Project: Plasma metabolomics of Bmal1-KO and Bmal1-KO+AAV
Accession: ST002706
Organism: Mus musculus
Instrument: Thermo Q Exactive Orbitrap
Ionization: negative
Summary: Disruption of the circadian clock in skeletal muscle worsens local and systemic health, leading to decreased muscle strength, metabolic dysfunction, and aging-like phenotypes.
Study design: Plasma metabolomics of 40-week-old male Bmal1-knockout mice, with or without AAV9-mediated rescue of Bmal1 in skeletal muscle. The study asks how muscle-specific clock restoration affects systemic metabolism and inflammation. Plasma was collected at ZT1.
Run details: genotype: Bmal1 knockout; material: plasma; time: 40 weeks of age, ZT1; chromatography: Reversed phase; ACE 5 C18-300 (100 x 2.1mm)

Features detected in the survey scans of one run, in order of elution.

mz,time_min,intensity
249.074,9.66,6.0e5
295.080,9.66,3.4e5
139.113,9.66,1.9e5
317.061,9.66,1.6e5
182.988,9.66,9.5e4
186.113,9.67,7.9e5
189.113,9.67,2.7e5
174.002,9.67,1.1e5
395.243,9.67,9.4e4
160.040,9.67,2.6e5
275.096,9.67,1.6e5
157.087,9.69,2.2e5
155.108,9.69,1.1e5
512.268,9.69,2.4e5
173.118,9.70,1.4e5
185.118,9.70,1.3e5
263.005,9.71,1.1e5
121.029,9.72,7.7e5
189.017,9.72,5.1e5
221.080,9.72,1.1e5
199.097,9.73,8.9e5
243.123,9.73,1.3e5
266.101,9.76,2.3e5
337.038,9.76,1.2e5
512.268,9.82,2.7e5
229.017,9.83,2.7e5
179.039,9.83,1.2e5
272.096,9.83,1.1e5
213.113,9.84,9.9e4
403.151,9.84,9.8e4
171.102,9.85,3.3e5
266.101,9.85,2.2e5
389.031,9.85,4.2e5
213.023,9.85,1.2e5
255.160,9.85,1.0e5
295.077,9.85,1.0e5
200.129,9.85,9.6e4
140.986,9.85,9.3e4
229.144,9.86,3.9e5
207.069,9.87,3.4e5
301.111,9.87,1.0e5
223.095,9.88,2.0e5
273.170,9.89,6.8e5
158.978,9.90,4.6e5
259.097,9.91,1.7e5
242.139,9.92,1.4e5
269.176,9.92,1.1e5
257.176,9.94,2.6e5
301.202,9.94,9.7e4
279.090,9.96,1.6e5
316.947,9.97,1.4e5
303.145,9.97,1.1e5
213.113,9.98,1.6e5
229.144,9.98,2.9e5
288.091,9.99,1.5e5
245.012,9.99,1.2e5
185.118,9.99,2.0e5
129.976,10.00,1.1e5
223.095,10.00,3.2e5
377.089,10.00,1.1e5
303.127,10.01,3.7e5
174.056,10.01,2.2e5
225.113,10.01,1.0e5
582.271,10.01,1.1e5
433.114,10.02,1.3e5
248.960,10.02,2.8e5
187.134,10.03,2.9e5
231.160,10.04,2.0e5
304.141,10.05,1.1e5
498.289,10.06,4.9e5
211.097,10.06,1.1e5
185.082,10.07,1.4e5
151.040,10.07,1.1e5
213.113,10.08,3.5e5
377.069,10.08,2.2e5
226.027,10.10,3.2e5
253.063,10.10,1.7e5
187.051,10.10,1.2e5
347.124,10.11,9.2e5
199.097,10.12,2.4e5
373.075,10.12,1.3e5
199.133,10.12,1.1e5
199.008,10.12,3.1e5
469.127,10.12,3.0e5
271.007,10.12,2.7e5
373.128,10.12,1.4e5
321.062,10.12,1.1e5
201.005,10.12,9.5e4
277.024,10.12,8.2e5
155.107,10.12,3.7e5
208.030,10.12,1.2e5
301.062,10.13,2.0e5
512.144,10.13,1.3e5
608.196,10.13,1.1e5
747.264,10.14,1.2e5
239.092,10.14,9.4e4
422.175,10.14,3.1e5
331.140,10.14,9.4e4
206.353,10.14,2.8e5
205.734,10.14,2.2e5
255.159,10.14,1.4e5
280.606,10.14,1.3e5
279.628,10.14,1.3e5
92.007,10.14,9.4e4
350.111,10.15,1.8e5
107.049,10.15,8.3e5
886.335,10.15,7.3e5
599.201,10.15,6.1e5
880.318,10.15,1.2e5
117.019,10.16,1.8e5
203.129,10.16,1.1e5
316.095,10.16,5.2e5
326.124,10.16,1.9e5
164.043,10.16,5.2e5
228.160,10.16,1.5e5
98.995,10.16,1.1e5
213.113,10.16,3.2e5
365.097,10.17,2.4e5
364.080,10.17,2.0e5
651.214,10.17,1.4e5
364.162,10.17,9.7e4
645.195,10.18,9.7e4
338.077,10.18,2.7e5
206.351,10.18,1.7e5
394.098,10.18,1.4e5
376.106,10.18,1.2e5
410.077,10.18,2.6e5
201.149,10.18,2.5e5
340.074,10.18,9.5e4
416.093,10.19,6.6e5
229.144,10.19,3.6e5
304.082,10.19,1.7e5
347.243,10.19,1.2e5
253.107,10.19,1.0e5
392.132,10.19,9.7e4
301.063,10.20,2.2e5
225.113,10.20,1.5e5
387.117,10.20,1.2e5
484.081,10.20,1.1e5
277.024,10.20,4.5e5
253.063,10.20,2.6e5
337.157,10.20,1.9e5
167.108,10.20,5.1e5
241.106,10.20,4.3e5
226.027,10.20,3.1e5
144.045,10.20,1.9e5
188.035,10.20,1.1e5
199.008,10.20,9.4e4
209.037,10.21,7.8e5
268.116,10.21,1.8e5
279.085,10.21,1.1e5
421.186,10.23,4.7e5
273.170,10.24,4.4e5
233.121,10.25,1.3e5
212.129,10.25,9.8e4
349.129,10.25,1.3e5
209.085,10.26,5.9e5
211.134,10.26,2.8e5
198.113,10.27,1.4e5
253.050,10.28,5.4e5
257.139,10.28,9.7e4
191.108,10.29,2.6e5
277.111,10.30,1.5e5
213.113,10.30,2.5e5
143.035,10.30,9.5e4
212.129,10.33,1.5e5
186.980,10.34,1.5e5
239.092,10.34,3.6e5
187.097,10.38,1.1e5
227.090,10.39,1.7e5
190.928,10.40,1.5e5
146.938,10.40,1.4e5
198.113,10.41,9.5e4
251.096,10.42,2.0e5
158.978,10.42,4.6e5
203.129,10.44,1.8e5
138.020,10.45,1.6e5
251.129,10.45,1.3e5
326.106,10.46,1.3e5
185.118,10.47,2.9e5
186.056,10.48,1.7e5
225.113,10.48,3.4e5
187.134,10.50,1.8e5
268.116,10.50,1.1e5
313.165,10.52,4.2e5
157.012,10.54,4.1e5
242.943,10.54,1.6e5
257.176,10.54,1.2e5
180.973,10.54,3.8e5
201.113,10.54,1.6e5
367.139,10.54,1.1e5
248.960,10.55,2.9e5
309.101,10.56,3.7e5
211.097,10.57,8.0e5
271.155,10.57,1.7e5
263.059,10.57,3.2e5
339.977,10.57,2.1e5
237.111,10.58,2.2e5
145.051,10.58,1.2e5
223.097,10.58,2.6e5
222.113,10.62,2.3e5
227.129,10.62,3.9e5
251.096,10.62,1.4e5
229.144,10.64,2.9e5
498.289,10.64,1.9e5
201.149,10.64,1.8e5
209.085,10.65,5.4e5
246.153,10.65,1.8e5
151.040,10.65,1.0e5
329.233,10.65,5.3e5
171.103,10.65,3.1e5
224.129,10.66,1.9e5
315.091,10.67,1.1e5
102.956,10.68,1.8e5
310.163,10.68,1.1e5
270.038,10.69,1.1e5
181.087,10.70,1.7e5
168.030,10.70,1.2e5
241.106,10.70,1.0e5
173.118,10.70,7.8e5
90.027,10.71,9.5e4
185.118,10.73,1.6e5
183.102,10.73,1.4e5
453.285,10.74,4.5e5
407.279,10.74,9.8e4
223.097,10.75,1.7e5
157.087,10.76,7.7e5
222.113,10.76,1.2e5
193.050,10.76,1.4e5
225.149,10.77,3.5e5
498.289,10.77,2.9e5
375.184,10.78,1.8e5
381.183,10.78,5.7e5
267.087,10.78,2.9e5
459.200,10.78,1.7e5
435.239,10.78,1.4e5
113.989,10.78,1.3e5
169.087,10.79,1.3e5
224.129,10.80,1.7e5
271.155,10.80,1.1e5
335.125,10.81,2.9e5
237.113,10.83,2.8e5
221.082,10.83,1.1e5
227.129,10.86,3.7e5
330.138,10.87,2.3e5
277.111,10.87,1.2e5
328.122,10.88,5.1e5
453.286,10.88,2.7e5
246.117,10.88,2.7e5
405.264,10.90,1.2e5
239.129,10.90,1.1e5
309.170,10.91,1.1e5
268.155,10.91,9.5e4
223.097,10.92,2.8e5
346.169,10.92,2.5e5
345.155,10.92,1.1e5
165.055,10.93,1.4e5
169.123,10.94,1.2e5
213.113,10.94,9.9e4
369.155,10.94,1.1e5
226.145,10.95,3.9e5
775.679,10.96,1.9e5
214.145,10.98,2.3e5
265.111,10.98,1.2e5
255.160,10.98,1.2e5
229.144,10.99,4.8e5
222.113,11.00,1.0e5
225.113,11.01,2.3e5
271.155,11.02,1.2e5
342.153,11.03,2.2e5
157.064,11.03,2.1e5
314.101,11.03,1.2e5
366.114,11.03,7.8e5
461.286,11.03,3.9e5
315.117,11.03,3.5e5
288.098,11.03,3.5e5
360.097,11.03,2.1e5
434.101,11.03,1.8e5
326.127,11.03,1.5e5
84.081,11.03,1.2e5
736.397,11.03,1.1e5
551.255,11.04,1.6e5
451.269,11.04,1.4e5
257.175,11.04,9.4e4
314.183,11.04,1.1e5
453.285,11.05,7.8e5
407.279,11.05,1.4e5
255.121,11.06,2.3e5
185.118,11.06,1.9e5
193.050,11.06,1.2e5
163.040,11.08,2.9e5
297.047,11.08,1.8e5
211.097,11.11,2.8e5
203.129,11.11,2.0e5
207.102,11.11,1.4e5
556.325,11.12,6.5e5
251.126,11.13,2.3e5
412.141,11.13,1.1e5
239.165,11.15,1.4e5
275.092,11.15,2.1e5
257.176,11.16,2.7e5
140.986,11.16,9.8e4
151.040,11.16,9.5e4
533.311,11.16,1.8e5
321.147,11.17,3.7e5
226.145,11.19,1.6e5
238.108,11.20,2.5e5
335.059,11.20,7.3e5
173.118,11.21,3.8e5
325.165,11.21,1.3e5
397.220,11.21,9.5e4
241.144,11.22,1.5e5
580.325,11.22,9.5e4
215.165,11.23,3.9e5
301.165,11.24,1.6e5
393.228,11.26,2.3e5
247.058,11.27,5.8e5
180.079,11.27,2.3e5
264.049,11.27,1.6e5
181.088,11.27,1.1e5
291.084,11.27,1.0e5
307.130,11.28,2.4e5
190.051,11.28,1.5e5
475.267,11.28,1.1e5
407.280,11.28,6.6e5
453.285,11.28,4.5e5
272.169,11.28,1.7e5
269.045,11.28,1.2e5
325.165,11.30,4.4e5
225.113,11.30,2.9e5
342.138,11.30,1.9e5
223.028,11.31,9.3e4
239.059,11.32,7.4e5
240.059,11.32,1.3e5
213.015,11.32,1.0e5
214.072,11.32,2.0e5
288.145,11.33,2.9e5
469.190,11.33,1.1e5
185.118,11.34,8.5e5
253.106,11.34,1.0e5
270.171,11.35,2.1e5
316.947,11.35,1.6e5
211.134,11.35,1.3e5
169.087,11.35,1.4e5
199.134,11.35,1.2e5
357.061,11.36,1.8e5
283.155,11.37,3.7e5
393.166,11.38,6.9e5
165.092,11.40,4.5e5
178.124,11.41,1.2e5
253.144,11.43,1.5e5
294.132,11.43,1.2e5
129.976,11.43,1.3e5
214.072,11.44,2.2e5
288.145,11.44,2.1e5
199.097,11.44,1.7e5
213.149,11.44,1.1e5
171.066,11.44,1.5e5
305.100,11.44,1.3e5
255.121,11.45,4.9e5
179.108,11.45,1.2e5
151.040,11.45,9.5e4
228.160,11.46,1.4e5
144.962,11.47,2.6e5
256.939,11.47,4.6e5
192.945,11.47,2.3e5
251.092,11.47,1.1e5
250.145,11.49,3.8e5
451.270,11.49,2.4e5
227.129,11.49,1.8e5
301.120,11.50,9.9e4
580.325,11.50,1.5e5
255.160,11.52,1.4e5
376.137,11.52,1.8e5
468.086,11.52,1.4e5
400.098,11.53,6.0e5
113.024,11.53,1.1e5
394.081,11.53,3.1e5
360.111,11.53,1.1e5
619.224,11.54,2.7e5
348.085,11.54,1.8e5
75.008,11.54,1.5e5
348.168,11.54,1.1e5
349.101,11.54,3.5e5
98.995,11.54,2.1e5
324.079,11.54,1.7e5
322.082,11.54,5.0e5
567.210,11.54,4.2e5
613.207,11.54,1.6e5
302.097,11.54,1.5e5
221.082,11.55,2.8e5
832.332,11.55,2.4e5
300.101,11.55,4.2e5
877.361,11.56,7.0e5
310.130,11.56,1.6e5
146.061,11.56,1.6e5
263.672,11.56,3.7e5
98.995,11.56,3.0e5
606.222,11.56,2.0e5
251.129,11.56,6.3e5
